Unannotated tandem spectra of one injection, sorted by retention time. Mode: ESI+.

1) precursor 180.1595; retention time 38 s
**Strong (over 15%)** 107.0492,135.0441,162.1277
**Weak (up to 15%)** 98.0600,119.0492,162.0916,174.9852

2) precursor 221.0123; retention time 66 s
**Strong (over 15%)** 90.9767,193.0170,199.0279,211.0279
**Weak (up to 15%)** 75.0446,123.0387,163.0069,174.9848,177.0474,181.0170,189.1020,217.0365,221.0126

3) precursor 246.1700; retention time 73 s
**Strong (over 15%)** 81.0337,155.0701,175.0753,193.0860,211.0968
**Weak (up to 15%)** 105.0701,109.0650,111.0444,119.0853,123.0802,129.0699,133.0645,137.0600,139.0754,147.0807,151.0761,165.0910,169.0865,181.0859,183.1015,228.1234,229.1071

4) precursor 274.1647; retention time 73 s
**Strong (over 15%)** 193.0857,211.0964,221.0811,232.9288,239.0916,257.1025
**Weak (up to 15%)** 84.9598,107.0493,111.0442,125.0602,133.0647,147.0804,151.0755,175.0755,176.9394,179.0702,197.0807,203.0700,204.9337,239.1280,250.9386,274.1650

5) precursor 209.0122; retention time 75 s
**Strong (over 15%)** 84.9599,102.9703,209.0123
**Weak (up to 15%)** 120.9806,164.1438,191.0016,191.0691,199.0273

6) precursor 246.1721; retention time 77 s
**Strong (over 15%)** 111.0680,138.0914,151.0754,153.1148,155.0703,156.1021,171.1255,175.0757,193.0861,201.1234,211.0964
**Weak (up to 15%)** 81.0337,94.0653,98.0602,111.0441,133.0649,135.0440,147.0804,165.0914,169.0861,183.1129,229.1074

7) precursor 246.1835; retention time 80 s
**Strong (over 15%)** 111.0679,138.0914,153.1149,156.1020,171.1255,193.0860,201.1234,211.0967
**Weak (up to 15%)** 94.0651,98.0601,133.0648,135.0440,147.0809,151.0755,155.0701,165.0909,169.0859,175.0752,183.1008,183.1149,229.1081,246.1811

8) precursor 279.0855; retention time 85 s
**Strong (over 15%)** 149.0235,279.0846
**Weak (up to 15%)** 80.9481,146.0637

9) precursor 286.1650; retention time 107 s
**Strong (over 15%)** 75.0638,88.0757,111.0443,125.0594,130.0867,205.0862,223.0972,241.1071,251.0916,251.1285,268.1908,269.1015,286.1689

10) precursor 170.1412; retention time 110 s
**Strong (over 15%)** 112.0758,138.0914,155.1181,170.1411
**Weak (up to 15%)** 79.0543,81.0700,83.0493,84.0809,87.9559,97.0646,104.0265,106.0232,110.0682,111.0445,124.0838,125.0596,125.0962,128.1071,128.9710,146.9816,152.0699,152.1069

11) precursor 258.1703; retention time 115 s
**Strong (over 15%)** 111.0441,181.0860,223.0967,241.1073
**Weak (up to 15%)** 83.0493,97.0649,113.0597,125.0598,135.0806,149.0962,153.0911,159.0808,163.0755,177.0912,195.1015,205.0861,258.1707

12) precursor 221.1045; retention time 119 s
**Strong (over 15%)** 140.1435,175.1123,221.1052
**Weak (up to 15%)** 90.9767,160.0889,174.1046,207.1022

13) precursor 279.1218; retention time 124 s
**Strong (over 15%)** 147.0917,149.0234,279.1206
**Weak (up to 15%)** 80.9481,83.0494,95.0493,97.0649,109.0261,115.0757,124.1202,131.8690,211.0341,215.1076,221.0802,237.9599,261.1105,269.1409

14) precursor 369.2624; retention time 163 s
**Strong (over 15%)** 208.1695,224.2010,369.2624
**Weak (up to 15%)** 83.0494,83.0858,95.0856,98.0964,100.0758,107.0857,109.0648,123.0416,191.1800,209.0784,237.1104,255.1703,266.1754,290.2112,295.1512,311.1828,322.2632,337.2106,346.0573

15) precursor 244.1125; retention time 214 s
**Strong (over 15%)** 198.1853,226.1804,244.1123
**Weak (up to 15%)** 114.0914,128.1070,135.1169

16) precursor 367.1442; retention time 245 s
**Strong (over 15%)** 135.0441,233.1111,367.1484
**Weak (up to 15%)** 91.0542,93.0700,95.0856,105.0334,105.0700,107.0492,117.0698,123.0418,129.0698,137.0577,141.0700,151.0318,163.0324,179.0679,193.0842,237.1101,245.1104,285.0692,349.1775

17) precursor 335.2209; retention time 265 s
**Strong (over 15%)** 105.0335,271.2059,289.2174,317.2110,335.2184
**Weak (up to 15%)** 91.0543,93.0701,95.0857,105.0701,109.1014,119.0856,121.1017,123.0805,131.0858,133.1016,143.0857,145.1012,147.1169,155.0853,187.1481,195.0585,299.2015

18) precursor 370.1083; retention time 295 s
**Strong (over 15%)** 159.0417,246.0561,265.0837,334.3108
**Weak (up to 15%)** 81.0700,83.0859,91.0542,95.0856,97.0648,100.1120,105.0335,105.0699,107.0491,107.0854,109.1012,117.0699,129.0702,167.1066,264.0668,289.2161,352.3224,370.1104

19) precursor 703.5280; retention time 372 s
**Strong (over 15%)** 270.2794,352.3578,703.5329
**Weak (up to 15%)** 123.0416,137.0570

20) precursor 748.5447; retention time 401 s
**Strong (over 15%)** 327.0783,453.2200,579.3599,705.5013
**Weak (up to 15%)** 85.1014,109.1014,123.0805,210.0912,343.2780,371.2095,678.8126,703.4834

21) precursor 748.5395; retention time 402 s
**Strong (over 15%)** 327.0784,453.2192,579.3606,705.5012
**Weak (up to 15%)** 85.1014,95.0855,703.4877

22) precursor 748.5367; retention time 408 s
**Strong (over 15%)** 327.0783,453.2187,579.3603,705.5009
**Weak (up to 15%)** 85.1012,101.0596,251.0465

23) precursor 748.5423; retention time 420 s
**Strong (over 15%)** 327.0783,453.2193,579.3597,705.5012
**Weak (up to 15%)** 85.1014

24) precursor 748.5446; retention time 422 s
**Strong (over 15%)** 327.0784,453.2194,579.3602,705.5011
**Weak (up to 15%)** 85.1013

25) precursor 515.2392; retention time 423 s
**Strong (over 15%)** 123.0417,137.0573,179.0677,181.0837,195.0996,197.0788,237.1107,253.1048,515.2372
**Weak (up to 15%)** 95.0856,121.0624,125.0207,165.0518,175.0348,193.0850,211.0941,251.1260,293.1368,295.1522,311.1462,325.1629,385.1836

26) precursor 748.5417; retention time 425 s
**Strong (over 15%)** 327.0783,453.2190,579.3602,705.5012
**Weak (up to 15%)** 85.1013

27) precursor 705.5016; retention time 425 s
**Strong (over 15%)** 85.1013,327.0783,453.2192,579.3601,705.5007
**Weak (up to 15%)** 123.0420,251.0471

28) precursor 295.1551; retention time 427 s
**Strong (over 15%)** 90.9767,123.0417,158.9642,179.0680,195.0993,237.1100,295.1520
**Weak (up to 15%)** 123.0804,137.0574,177.0893,181.0835,207.0995,221.1150,226.9516,235.1301

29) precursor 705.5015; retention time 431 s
**Strong (over 15%)** 85.1013,327.0784,453.2194,579.3600,705.5012
**Weak (up to 15%)** 251.0474

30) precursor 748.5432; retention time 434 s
**Strong (over 15%)** 327.0783,453.2193,579.3602,705.5011
**Weak (up to 15%)** 85.1013

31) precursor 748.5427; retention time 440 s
**Strong (over 15%)** 327.0782,453.2191,579.3599,705.5009
**Weak (up to 15%)** 85.1013,251.0465

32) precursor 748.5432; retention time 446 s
**Strong (over 15%)** 327.0783,453.2192,579.3599,705.5009
**Weak (up to 15%)** 85.1013,251.0462

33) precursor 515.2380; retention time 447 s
**Strong (over 15%)** 123.0416,137.0573,181.0837,197.0783,237.1098,515.2451
**Weak (up to 15%)** 90.9766,121.0624,123.0805,165.0524,175.0339,179.0677,193.0838,195.0988,211.0939,251.1258,253.1046,267.1201,295.1505,311.1462,325.1620,385.1834

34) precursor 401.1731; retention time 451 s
**Strong (over 15%)** 123.0416,137.0574,179.0683,197.0783,211.0941,271.1156,401.1699
**Weak (up to 15%)** 97.0650,99.0442,121.0625,123.0805,125.0209,139.0736,165.0524,181.0832,193.0835,195.0992,213.1100,237.1097,253.1045,253.1405,327.1429

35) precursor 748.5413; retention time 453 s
**Strong (over 15%)** 327.0782,453.2190,579.3599,705.5013
**Weak (up to 15%)** 85.1014,251.0468

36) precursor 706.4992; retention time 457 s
**Strong (over 15%)** 327.0783,383.1411,439.2035,495.2659,551.3289,580.3633,607.3911,663.4543,706.5048
**Weak (up to 15%)** 85.1013,251.0463,328.0818,453.2168,454.2231,579.3548

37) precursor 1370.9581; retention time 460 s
**Strong (over 15%)** 439.2035,495.2662,551.3287,607.3907,663.4542
**Weak (up to 15%)** 327.0779,383.1416,496.2688,552.3303,608.3936,664.4587,665.4581,708.5138

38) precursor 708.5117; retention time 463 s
**Strong (over 15%)** 383.1409,439.2037,495.2660,551.3286,607.3914,663.4539
**Weak (up to 15%)** 327.0781

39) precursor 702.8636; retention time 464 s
**Strong (over 15%)** 90.9767,158.9642,226.9516,362.9265
**Weak (up to 15%)** 294.9388,430.9137

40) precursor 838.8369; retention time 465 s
**Strong (over 15%)** 90.9767,158.9642,226.9516,362.9266,430.9136
**Weak (up to 15%)** 294.9388,498.8995

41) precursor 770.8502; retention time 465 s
**Strong (over 15%)** 90.9767,158.9642,226.9516,362.9262
**Weak (up to 15%)** 294.9390,430.9136

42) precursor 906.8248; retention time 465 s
**Strong (over 15%)** 90.9767,158.9641,226.9516,362.9262,430.9133
**Weak (up to 15%)** 130.9833,200.9522,294.8862,294.9401,362.8791,498.9056,703.2219,811.2665

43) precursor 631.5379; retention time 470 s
**Strong (over 15%)** 631.5379
**Weak (up to 15%)** 90.9769,136.9360,209.1530,364.2807,390.2970,476.4041,502.4260,519.4125

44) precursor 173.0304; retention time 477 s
**Strong (over 15%)** 122.0194,132.0037,150.0143
**Weak (up to 15%)** 90.9033,99.0034,131.9298,149.9406

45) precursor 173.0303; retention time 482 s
**Strong (over 15%)** 122.0194,132.0037,150.0144
**Weak (up to 15%)** 90.9034,99.0034,131.9298,149.9407

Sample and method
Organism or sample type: Marinobacter
MS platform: Q Exactive
Preparation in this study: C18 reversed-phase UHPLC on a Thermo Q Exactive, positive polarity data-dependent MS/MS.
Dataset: Bacterial inhibitory zone exp 20190118
